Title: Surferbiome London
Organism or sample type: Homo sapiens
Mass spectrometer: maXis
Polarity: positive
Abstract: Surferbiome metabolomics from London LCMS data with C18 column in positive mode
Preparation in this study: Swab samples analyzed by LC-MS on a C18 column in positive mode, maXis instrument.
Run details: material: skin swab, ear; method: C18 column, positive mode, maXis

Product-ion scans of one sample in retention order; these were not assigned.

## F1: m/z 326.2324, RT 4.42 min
123.0798 100
289.1776 96
292.2148 91
293.1827 91
149.0596 81
131.0836 76
167.1064 76
95.0521 73
275.1994 73
99.0440 72
291.1981 66
290.1779 66
307.1847 64
123.1132 59
309.1696 58
193.1613 57
308.2196 57
93.0760 56
139.0733 55
249.1847 54
95.0851 51
109.8721 51
155.1275 51
278.2069 51
147.0841 50
280.2264 49
119.0905 48
228.1727 48
109.0296 47
135.1198 47
154.1215 47
205.1193 47
273.1966 47
271.2194 47
159.0791 46
163.0803 46

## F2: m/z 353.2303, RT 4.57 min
353.2288 100
351.2127 66
333.1931 17
337.2004 16
175.1468 16
319.1873 16
95.0818 14
245.1479 14
161.1340 13
279.1458 13
197.1358 13
161.0658 13
253.1549 12
322.2146 12
105.0687 12
291.2029 12
321.2163 11
111.0797 11
173.1124 11
334.2176 11
151.1132 11
153.1236 11
173.0941 10
261.0562 10
295.1784 10
97.0627 10
351.1353 10
123.0779 10
185.1143 10
268.1926 10
336.2581 10
182.0546 10
190.0912 10
207.0997 10
249.1071 10
310.2740 10

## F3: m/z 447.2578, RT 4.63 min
429.2480 100
259.1506 84
447.2643 61
189.1123 59
227.1315 54
445.2201 51
231.1186 50
241.1438 49
411.2370 46
132.1004 39
297.1333 38
409.2200 38
155.1101 37
413.2616 37
151.1126 35
193.0848 34
229.0689 34
235.1218 32
410.2283 32
123.0778 32
430.2508 32
391.3080 31
133.0645 31
395.2427 31
255.1577 30
215.1257 30
207.1426 30
445.2752 29
245.1399 28
402.2716 28
135.0805 26
171.1084 26
361.6726 25
431.2370 25
160.1186 24
202.1322 24

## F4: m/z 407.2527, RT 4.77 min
407.2523 100
151.0711 20
139.0491 19
377.2535 19
99.0430 18
101.0581 17
405.2188 17
373.2193 16
117.1010 14
123.1199 13
201.1417 13
219.1371 13
405.2499 13
95.0851 13
123.0802 13
175.0402 13
209.1561 13
355.2225 13
295.0729 13
112.1214 13
151.1086 13
390.2553 13
270.7643 12
313.1924 12
219.1036 12
224.1997 12
333.8397 12
387.1279 12
391.1905 12
405.6964 12
97.0706 12
309.1654 12
97.1009 11
133.0621 11
220.0697 11
351.1803 11

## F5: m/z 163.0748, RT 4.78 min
105.0307 100
163.0764 86
74.8875 23
125.9817 22
131.0860 21
143.9931 21
91.0524 19
145.0542 18
135.0807 17
121.1450 6

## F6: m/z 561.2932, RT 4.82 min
227.1287 100
397.2207 37
415.2291 30
559.3260 28
245.1389 23
559.4252 23
541.3943 22
373.1833 22
541.3326 21
151.1073 21
543.3815 21
193.1191 20
117.0893 20
171.1007 20
487.3632 19
525.2706 19
323.2402 19
217.1114 19
169.1204 19
525.3455 19
213.1115 18
374.1908 18
125.0943 17
151.0769 17
383.2010 17
543.2844 17
157.0841 17
416.2327 17
540.3354 16
507.3518 16
139.0743 15
421.2009 14
523.3599 14
184.1774 14
189.0461 14
227.0993 14

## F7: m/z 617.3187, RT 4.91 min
411.2031 100
171.1018 90
227.1278 89
615.3552 76
615.3152 62
163.0754 60
601.3270 48
581.2906 46
155.1046 45
415.2345 45
125.0909 44
614.3673 43
143.1073 41
213.1125 41
149.0595 40
445.2475 40
614.3265 40
139.0796 39
580.3156 39
209.1552 38
337.1039 38
501.2796 38
111.0827 38
245.1374 37
296.2043 37
161.1292 36
267.1572 36
565.3371 35
374.1944 34
277.1756 33
563.2896 33
427.2325 32
525.3752 32
474.1504 31
278.1541 31
581.3325 31

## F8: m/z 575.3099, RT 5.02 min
365.1358 100
227.1276 92
337.1060 78
261.1085 66
415.2291 34
539.2885 34
557.2910 34
245.1409 33
171.0982 33
209.1545 31
401.2061 30
213.1133 29
573.3495 29
338.1134 27
519.2980 27
175.1165 26
159.1168 26
387.2036 25
233.0721 24
573.2189 24
321.1632 23
243.1369 23
537.3466 23
555.3518 21
153.0901 20
559.3035 20
339.1656 19
390.2357 19
561.3542 19
369.2128 19
556.2992 19
555.2935 18
557.3519 18
573.4095 18
538.3409 18
193.1229 18

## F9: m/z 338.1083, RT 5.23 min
338.1089 100
336.2158 21
191.0932 11
147.0891 11
319.1849 10
169.0789 10
76.0387 10
121.0969 10
139.1213 10
249.0542 10
275.2048 10
309.7881 10
178.1293 10
235.1710 10
319.2272 10
207.1312 9
102.0910 9
143.1072 9
163.0754 9
189.1253 9
244.1751 9
301.1581 9
186.2170 9
259.1683 9
274.9246 9
129.1406 9
215.1028 9
254.1615 9
317.8873 9
326.2275 9
111.1135 8
167.1021 8
177.1242 8
192.1884 8
153.0894 8
193.1202 8

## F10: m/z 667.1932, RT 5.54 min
353.0792 100
337.1042 22
354.0833 22
351.1200 10
351.2073 9
338.1039 8
353.1245 7
231.1258 7
227.1259 7
373.2263 7
356.0772 6
352.1244 6
493.3557 6
665.4167 6
665.3536 6
463.2795 5
651.3793 5
149.0944 5
355.0779 5
353.1917 5
222.1536 4
245.1761 4
418.2659 4
184.0935 4
337.2091 4
469.3535 4
185.1345 4
635.3776 4
125.0908 4
205.1207 4
223.1413 4
334.0822 4
139.1102 4
297.8864 4
354.1256 4
356.2385 4

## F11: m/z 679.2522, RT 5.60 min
365.1360 100
337.1051 50
366.1408 21
338.1083 10
367.2411 6
365.1960 6
163.1094 5
677.3910 4
197.1256 4
227.1318 4
367.1448 4
641.4383 4
411.2355 4
141.0905 4
149.0564 3
676.3890 3
483.4057 3
297.2122 3
223.1313 3
391.2336 3
339.1068 3
676.4196 3
365.2292 3
185.1333 3
187.1511 3
291.1663 3
412.2407 3
187.1118 3
264.1662 3
247.1471 3
406.2209 3
495.3311 2
145.0636 2
173.0936 2
363.2248 2
677.4332 2

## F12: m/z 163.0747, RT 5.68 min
163.0735 100
105.0331 78

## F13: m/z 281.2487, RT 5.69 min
93.0703 100
97.1000 78
245.2262 74
135.1134 52
221.1593 46
141.1284 45
263.2409 45
127.0742 43
179.1431 41
221.2247 40
111.0443 37
149.1333 37
263.2064 37
279.2459 36
142.1006 36
161.1292 36
169.1574 36
197.1825 35
121.1275 34
139.1423 34
181.1543 34
223.2038 34
109.0985 33
219.2008 33
83.0496 33
85.0965 33
109.0175 32
263.0033 32
105.0302 32
111.1165 32
147.1156 32
151.1159 32
176.1604 31
181.1227 31
115.0387 30
247.2130 30

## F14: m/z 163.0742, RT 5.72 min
163.0735 100
105.0318 71
131.0563 22
106.0328 21
104.9099 17
125.9838 13
120.0861 12

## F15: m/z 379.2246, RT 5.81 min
175.0150 100
379.2242 37
305.1529 32
249.0896 20
323.1659 12
176.0164 10
149.0613 9
193.0248 9
306.1538 9
363.2985 9
324.1627 8
250.0895 8
249.1465 7
306.1948 6
266.1493 6
345.7296 6
377.2218 6
194.0586 5
224.1402 5
377.2613 5
102.0568 5
299.2397 5
95.0832 5
237.1841 5
160.0560 5
199.1311 5
222.1241 5
359.2584 5
165.0972 5
357.2110 5
105.0669 4
149.1308 4
293.2150 4
122.0547 4
133.0782 4
157.1271 4

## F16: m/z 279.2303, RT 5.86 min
95.0831 100
171.1122 88
123.1191 84
117.0719 77
233.1346 70
109.1025 69
165.1659 63
261.2216 59
191.0839 53
206.2339 53
123.0845 52
260.1353 52
263.1965 52
169.1210 51
124.1166 50
181.0850 49
182.1244 49
261.1783 49
85.0634 48
135.0782 48
106.0614 47
178.0829 47
107.0484 46
163.1463 46
177.1239 45
231.0733 43
105.0667 40
137.0956 40
137.1329 39
163.1126 39
166.0843 39
227.1798 39
239.0979 39
277.1959 38
91.0580 38
131.0950 38

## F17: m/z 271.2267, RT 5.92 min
271.2280 100
253.2148 54
111.1153 41
109.0984 39
255.2225 34
217.1967 33
121.1010 32
224.2090 32
95.0853 30
165.1250 30
175.1460 30
235.2045 29
193.1649 26
97.0666 24
137.1320 24
105.0327 23
141.1292 22
190.1022 22
90.0554 22
179.1428 21
231.1065 21
125.0573 21
98.1013 21
183.1339 21
93.0707 20
113.0926 20
199.0971 20
225.2251 20
97.0997 20
175.1110 20
181.0644 19
111.0797 19
207.2044 19
123.1175 19
237.1898 19
135.0920 18

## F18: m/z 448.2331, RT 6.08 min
163.0756 100
149.0576 37
446.3176 20
105.0336 15
106.0349 9
132.0994 8
164.0788 8
297.2074 8
415.3220 8
209.1532 7
448.2305 6
285.1865 6
233.2330 6
411.3160 6
431.2265 6
168.0967 6
264.1941 5
310.1623 5
397.1972 5
107.0834 5
92.0414 5
145.0613 5
201.1304 5
141.0858 5
312.1645 5
147.0745 5
355.2300 5
411.2486 5
293.2037 5
429.3086 5
154.1685 5
309.1724 5
337.1018 5
353.2919 5
393.1508 5
433.3171 5

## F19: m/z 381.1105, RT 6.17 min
381.1115 100
125.0909 23
151.0426 21
137.1331 21
171.1021 21
364.2953 21
89.0585 20
364.1840 20
309.1936 19
209.1476 19
307.2629 18
197.1390 18
350.1793 18
366.1668 18
108.0856 17
167.1135 17
134.0707 17
175.1482 17
203.1032 17
316.3086 17
122.1031 16
337.2372 16
323.2794 15
364.2409 15
321.1741 15
345.3085 15
347.2134 14
147.1156 14
217.1602 14
165.1355 13
199.7769 13
209.0959 13
363.2552 13
321.2383 13
105.0343 13
121.1166 13

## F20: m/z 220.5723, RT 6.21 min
163.0748 100
105.0328 79
160.9917 48
215.0268 42
218.0653 38
209.0647 29
130.0571 24
216.0279 23
197.0171 22
182.0871 21
217.9958 20
203.1059 19
161.0207 19
179.0026 18
115.0045 18
121.0969 18
209.0268 18
180.0009 17
219.0507 17
117.9566 16
201.1897 15
184.0963 15
197.0496 14
171.1228 12
151.1061 11
177.0844 11
127.1088 9
105.0730 8
210.0656 6

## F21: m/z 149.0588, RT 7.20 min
149.0600 100
105.0324 37
116.9677 8
106.0369 7
107.0876 2

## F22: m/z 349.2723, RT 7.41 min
349.2679 100
151.0954 28
333.2798 23
333.3016 23
334.3093 22
161.1329 21
347.2531 20
310.1834 19
124.1167 19
221.2627 17
331.2685 16
113.1317 15
253.2565 15
133.0831 15
191.1426 15
217.0722 15
163.1465 15
206.1057 14
239.2393 14
341.8816 14
313.2824 14
147.1180 13
145.0805 13
324.8860 12
109.0964 12
334.2539 12
334.2820 12
329.2142 11
297.2726 11
280.2632 11
87.0792 11
195.0623 10
184.2177 10
333.2939 10
332.3088 9
347.1703 9

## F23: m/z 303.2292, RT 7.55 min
185.1199 100
231.1763 88
145.0853 83
89.0603 80
267.1653 78
251.1761 66
246.2263 65
301.1685 65
107.0650 63
203.1683 63
267.1336 62
285.1664 62
261.1015 57
191.1014 54
288.1551 49
263.1677 48
201.1305 43
183.0944 26
191.8771 9

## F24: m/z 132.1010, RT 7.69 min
132.1009 100
86.0949 56
86.1135 14
86.0250 13
113.9665 12
87.0996 10
84.0635 10

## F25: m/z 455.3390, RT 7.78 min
455.3329 100
351.2657 28
323.2587 26
95.0850 25
149.0578 25
453.3536 24
233.1588 22
441.4023 22
292.1943 21
99.0983 19
196.0600 19
226.1443 19
131.0699 19
145.0851 19
195.1203 18
283.1990 18
316.2303 18
127.0761 18
179.1136 18
279.2289 18
189.1613 17
267.1422 17
384.9522 17
159.1191 17
190.1269 17
193.1981 16
295.1648 16
391.3081 16
400.3412 16
141.1329 16
173.0784 16
227.2007 16
299.2050 16
419.3418 16
435.3808 16
409.2311 16

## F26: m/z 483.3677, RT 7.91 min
483.3689 100
481.3635 54
465.3717 32
125.0975 18
337.1043 18
481.2773 14
97.0970 13
171.0983 11
177.1123 11
466.3774 9
466.3881 9
95.0831 8
283.1715 8
195.2147 8
205.1292 8
235.2498 8
362.7129 8
232.2108 8
283.1956 8
309.2874 8
89.0591 7
99.0745 7
228.1332 7
239.1255 7
369.3148 7
271.2581 7
355.2708 7
469.3424 7
105.0728 7
189.1107 7
225.1111 7
284.1799 7
335.3300 7
103.0733 7
113.1297 7
229.1103 7

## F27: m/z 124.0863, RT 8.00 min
124.0855 100
107.0587 13
119.1512 11
113.8540 11
106.0634 10
81.0652 9
87.9662 5

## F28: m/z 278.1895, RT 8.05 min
278.1870 100
233.1317 36
234.1347 35
245.1264 35
117.0687 32
191.0783 29
100.9273 29
207.1143 29
121.0990 27
231.1128 24
162.1375 23
205.1052 23
218.1138 23
225.7382 23
203.0776 23
193.1017 21
217.0517 20
95.0832 20
105.0668 17
261.1400 16
105.0831 14
233.0934 14
243.1665 9
205.0824 7
155.1103 3
258.2762 3

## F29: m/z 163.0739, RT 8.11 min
105.0319 100
163.0761 72
83.0857 39
126.9696 34
117.9607 25
116.9739 24
90.9783 13
81.0938 4

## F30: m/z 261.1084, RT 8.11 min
261.1088 100
123.0800 20
242.9461 20
95.0831 19
215.0791 19
121.1016 18
201.0541 17
217.1393 14
242.1567 14
109.8533 13
215.1374 13
139.0741 12
202.0729 12
235.0760 10
239.8854 10
196.0822 8

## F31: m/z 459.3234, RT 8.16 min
459.3232 100
203.1267 11
457.3527 11
457.3138 9
133.0965 9
415.3605 9
141.0915 8
315.1287 8
439.3447 8
109.0638 8
397.3517 7
135.1250 7
135.0483 7
96.0879 7
216.1740 6
145.8668 6
173.1361 6
217.1981 6
168.1067 6
283.2512 6
456.3545 6
193.1209 6
249.1795 6
309.7179 6
352.1346 6
129.1021 6
237.2238 6
441.3653 6
442.6731 6
149.1405 6
167.1108 6
412.2529 6
269.2291 6
107.0875 6
125.0597 6
351.1282 6

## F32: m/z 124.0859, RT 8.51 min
124.0859 100
100.9033 6
119.0819 5

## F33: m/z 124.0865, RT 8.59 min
124.0866 100
106.8637 4

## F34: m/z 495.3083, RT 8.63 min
495.3072 100
227.1653 14
493.5374 13
492.3659 13
493.3813 12
389.2512 10
181.0827 10
337.1070 10
137.0936 8
150.9328 8
458.3752 8
165.0871 8
479.4636 8
123.0418 8
135.0831 8
296.2388 8
477.3332 8
83.0841 8
235.0644 8
467.6975 8
217.1954 8
225.1474 8
131.0816 7
162.9765 7
297.1256 7
353.9951 7
220.2057 7
211.1678 7
493.3073 7
112.1300 7
124.1190 7
131.9456 7
414.3185 7
423.3414 7
481.3850 7
139.1073 7

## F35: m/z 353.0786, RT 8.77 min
351.2148 100
334.2964 63
353.0819 60
252.1097 37
317.0835 36
237.1200 34
226.9526 34
141.1616 33
90.0650 31
335.2726 31
203.1769 30
333.2054 29
351.1800 29
115.1155 28
295.1996 28
167.1059 27
330.1710 25
281.0994 25
309.2322 25
319.1931 25
124.0880 24
292.0998 23
336.3071 23
351.1292 23
283.9595 22
153.0895 21
184.0830 21
310.1767 21
298.1853 20
312.3300 20
329.1821 20
231.0950 16
275.1588 12
233.1453 11
115.9766 10
335.2180 10

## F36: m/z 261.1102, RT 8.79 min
261.1107 100
215.0911 12
219.1301 11
242.0890 10
107.0835 10
122.0217 9
208.8889 9
127.1085 7
175.0902 6
259.2834 6
227.1021 6
161.1998 6
201.1390 5
207.1343 2
203.1229 1

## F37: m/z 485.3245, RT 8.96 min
485.3242 100
261.1080 7
483.3069 6
251.2644 6
236.2405 6
483.4012 6
95.0884 5
307.6679 5
337.1215 5
83.0859 5
254.2604 5
321.3166 4
191.0987 4
481.2539 4
113.0940 4
211.1417 4
237.2545 4
270.2544 4
299.2914 4
465.3401 4
231.1341 4
240.1629 4
483.3560 4
143.1095 4
292.9258 4
242.2190 4
111.0757 4
165.1278 4
245.2198 4
188.0198 4
252.2611 4
264.2722 4
384.1926 4
106.0431 4
163.0735 4
243.1108 3

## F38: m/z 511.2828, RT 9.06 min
142.9369 100
511.2821 29
144.9320 19
135.1199 11
262.2512 10
139.1352 10
178.9595 9
126.1022 9
149.0992 9
209.1187 9
383.3279 9
241.1743 9
365.1318 9
453.3811 9
231.1551 8
239.1504 8
285.2435 8
203.1795 8
118.0537 8
193.1209 8
491.4355 8
86.0766 7
475.4409 7
176.2125 7
270.2469 7
509.3963 7
445.2280 7
313.2014 7
160.9424 7
289.2864 7
469.3707 7
493.4219 7
269.2519 7
301.2925 7
262.1850 6
271.2432 6

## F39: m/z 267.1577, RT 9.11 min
267.1550 100
152.0090 12
141.9821 12
147.1204 12
145.0757 11
189.1225 10
209.1091 10
183.1051 10
109.0632 10
119.0862 9
123.0648 9
203.1427 9
249.1499 8
259.3090 7
186.1491 7
221.1238 6
173.0969 3

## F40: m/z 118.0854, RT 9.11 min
118.0854 100
